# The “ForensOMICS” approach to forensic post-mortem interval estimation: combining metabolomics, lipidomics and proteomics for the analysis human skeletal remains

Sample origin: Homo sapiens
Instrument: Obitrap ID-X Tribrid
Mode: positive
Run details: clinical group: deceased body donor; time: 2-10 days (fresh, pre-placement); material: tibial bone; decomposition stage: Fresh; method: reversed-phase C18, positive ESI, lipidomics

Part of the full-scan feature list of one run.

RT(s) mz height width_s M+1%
517 394.3533 1.2e6 51 -
517 612.7610 9.3e5 5 -
517 797.4979 8.9e5 5 -
517 959.7182 8.6e5 10 -
517 757.0353 6.8e5 5 -
517 469.3932 6.0e5 8 -
517 832.6995 1.0e6 6 -
517 731.9604 7.8e5 14 -
517 687.9344 7.7e5 5 -
517 607.7642 7.0e5 5 -
517 817.6146 6.1e5 4 -
517 1002.7582 5.8e5 7 -
518 845.6417 6.1e5 6 -
519 713.5756 1.5e6 10 -
519 915.6902 6.4e5 7 -
519 877.6620 6.0e5 5 -
519 968.1665 5.7e5 5 -
519 843.6315 1.7e6 7 64
520 811.6050 1.6e6 5 -
520 869.6464 1.2e6 7 -
520 814.6682 1.1e6 5 -
520 909.7943 6.0e5 3 -
521 698.5927 7.1e5 12 -
521 994.8261 2.5e6 16 -
521 802.6558 1.0e6 13 -
521 806.6830 8.3e5 7 -
521 593.0879 8.1e5 7 -
521 812.6099 7.5e5 5 -
521 982.8286 6.8e5 15 -
521 830.6859 6.0e5 10 -
521 628.4623 5.9e5 3 -
521 596.3781 5.8e5 8 -
522 748.6203 2.7e6 6 54
522 934.7311 2.1e6 33 -
522 548.7277 1.7e6 8 -
522 908.7129 1.7e6 18 -
522 960.7485 1.5e6 26 -
522 438.4672 1.3e6 4 -
522 926.7915 1.2e6 15 -
522 592.5664 9.5e5 4 -
522 972.7529 8.9e5 7 -
522 873.6808 8.0e5 21 -
522 628.4994 7.2e5 13 -
522 833.6702 6.8e5 6 -
522 668.9837 6.3e5 8 -
522 622.4400 6.3e5 9 -
522 747.5678 6.2e5 6 -
522 1082.8029 5.7e5 3 -
522 700.5703 1.4e6 4 67
522 743.6218 8.2e5 4 -
523 1008.8428 1.1e6 14 -
523 976.7434 9.6e5 18 61
523 909.6218 8.7e5 4 -
523 757.0356 6.6e5 24 -
523 637.1150 5.7e5 9 -
523 712.5722 2.9e6 10 -
524 770.6483 2.5e6 7 -
524 464.4829 1.3e6 5 -
524 871.6623 6.1e5 6 -
525 888.6912 1.3e6 7 -
525 975.8039 3.1e6 24 -
525 926.7155 2.0e6 23 -
525 827.6792 1.8e6 6 50
525 914.7072 1.5e6 10 45
525 732.5465 1.5e6 5 -
525 738.5878 1.4e6 5 65
525 789.6132 7.2e5 7 -
526 852.6907 2.8e6 4 42
526 801.6211 2.5e6 5 56
526 731.5429 1.7e6 4 -
526 539.0497 1.2e6 34 -
526 583.0758 9.5e5 23 -
526 703.5394 8.3e5 20 -
526 841.5232 7.3e5 9 -
526 598.0850 6.6e5 5 -
526 776.5724 6.2e5 2 -
527 995.8304 1.4e6 17 -
527 539.3841 7.2e5 27 -
528 759.5734 1.4e6 5 -
528 825.6207 1.3e6 5 -
528 757.5578 8.6e5 5 -
528 714.5852 8.1e5 9 -
528 819.5107 7.4e5 4 -
528 491.8763 6.5e5 18 -
529 776.6396 2.9e6 11 -
529 953.8186 2.0e6 17 -
529 583.4102 7.3e5 24 -
529 1022.7849 6.2e5 11 -
529 665.9209 8.1e5 15 -
530 698.5927 9.8e5 4 -
530 747.6135 7.7e5 3 -
530 760.5774 6.6e5 5 -
530 740.6027 2.9e6 5 59
530 726.6240 2.5e6 5 52
530 884.7545 1.3e6 7 -
530 996.7700 1.2e6 13 69
530 961.7511 8.1e5 40 -
530 537.6767 7.9e5 23 -
530 709.5150 7.0e5 10 -
531 978.8298 3.1e6 23 59
531 832.6667 1.9e6 4 47
531 766.6183 1.7e6 5 -
531 777.6426 1.6e6 9 -
531 624.5561 1.3e6 6 -
531 872.6965 1.2e6 6 76
531 558.4167 9.1e5 22 -
531 860.7010 8.0e5 7 -
531 584.4366 6.3e5 4 -
531 932.7200 6.1e5 3 -
531 962.8357 2.2e6 7 61
531 936.8193 1.8e6 7 63
531 926.7561 1.0e6 7 -
531 755.6589 8.1e5 8 -
531 709.9471 7.9e5 52 -
531 612.4268 6.6e5 10 -
531 596.5096 6.0e5 4 -
532 369.3525 9.1e5 7 -
532 859.6999 8.8e5 14 -
532 717.5622 7.0e5 10 -
532 1082.8042 5.9e5 12 -
532 439.3823 5.8e5 13 -
532 610.6244 1.5e6 5 -
532 855.6677 1.4e6 26 84
532 767.6218 1.1e6 5 -
532 687.9339 9.1e5 11 -
532 713.0098 8.6e5 25 -
532 816.6736 8.5e5 5 -
532 809.7053 7.7e5 7 -
532 523.0013 7.3e5 26 67
532 601.4709 7.1e5 5 -
533 825.6994 3.1e6 15 54
533 743.5797 3.1e6 9 -
533 742.6187 2.9e6 5 56
533 744.5831 2.7e6 12 -
533 935.7327 2.4e6 24 -
533 972.7356 2.1e6 5 69
533 943.7372 1.2e6 17 -
533 978.7577 1.2e6 49 -
533 757.6351 1.0e6 9 -
533 866.5995 9.3e5 5 -
533 714.6188 9.2e5 7 -
533 898.7150 9.1e5 16 -
533 593.0879 8.8e5 15 -
533 636.4460 8.8e5 27 122
533 797.4974 8.3e5 16 -
533 557.4446 7.0e5 5 -
533 877.6625 6.8e5 7 -
533 540.4106 6.5e5 20 -
533 496.3850 6.3e5 28 -
533 779.0482 6.1e5 4 -
534 534.3871 1.0e6 26 -
534 597.7513 7.5e5 17 -
534 622.4395 7.1e5 14 -
534 491.8761 6.9e5 9 -
535 745.5891 1.0e6 9 -
535 979.7611 8.2e5 17 -
535 990.1792 6.0e5 5 -
535 802.6557 1.1e6 11 -
535 946.7196 9.0e5 4 -
535 696.5772 8.5e5 15 -
535 830.6870 8.1e5 11 -
535 910.1245 7.6e5 5 -
535 759.5739 6.7e5 3 -
535 524.7091 6.1e5 10 -
535 672.5265 5.9e5 3 -
535 843.7058 5.7e5 3 -
536 769.5946 2.8e6 10 60
536 827.6357 1.6e6 13 52
536 956.7617 1.2e6 10 -
536 897.6771 1.0e6 14 -
536 568.7348 1.0e6 11 -
536 819.5102 9.1e5 6 -
536 967.6634 6.2e5 9 -
537 829.6517 8.5e5 13 -
537 627.1021 7.8e5 4 -
537 785.6282 7.0e5 6 -
537 519.3773 8.2e5 15 -
537 820.0110 7.9e5 5 -
538 825.6209 1.0e6 5 -
538 612.7612 8.3e5 9 -
538 989.7827 7.3e5 8 -
538 903.6541 6.5e5 4 -
538 753.9730 5.8e5 3 -
539 744.6342 1.5e6 5 61
539 937.7902 1.1e6 15 69
539 469.3611 8.5e5 8 -
539 933.7163 8.0e5 14 -
539 666.4659 6.4e5 5 -
539 967.7179 5.7e5 6 -
539 910.7705 2.9e6 19 59
539 881.6828 1.8e6 18 -
539 923.6920 1.6e6 17 45
539 956.7865 1.5e6 9 64
539 508.3258 1.1e6 7 -
539 982.7869 1.1e6 17 -
539 853.6507 1.1e6 8 46
539 578.6592 8.5e5 3 -
539 811.6479 7.1e5 5 -
539 616.9592 6.4e5 4 -
540 929.7596 1.5e6 8 -
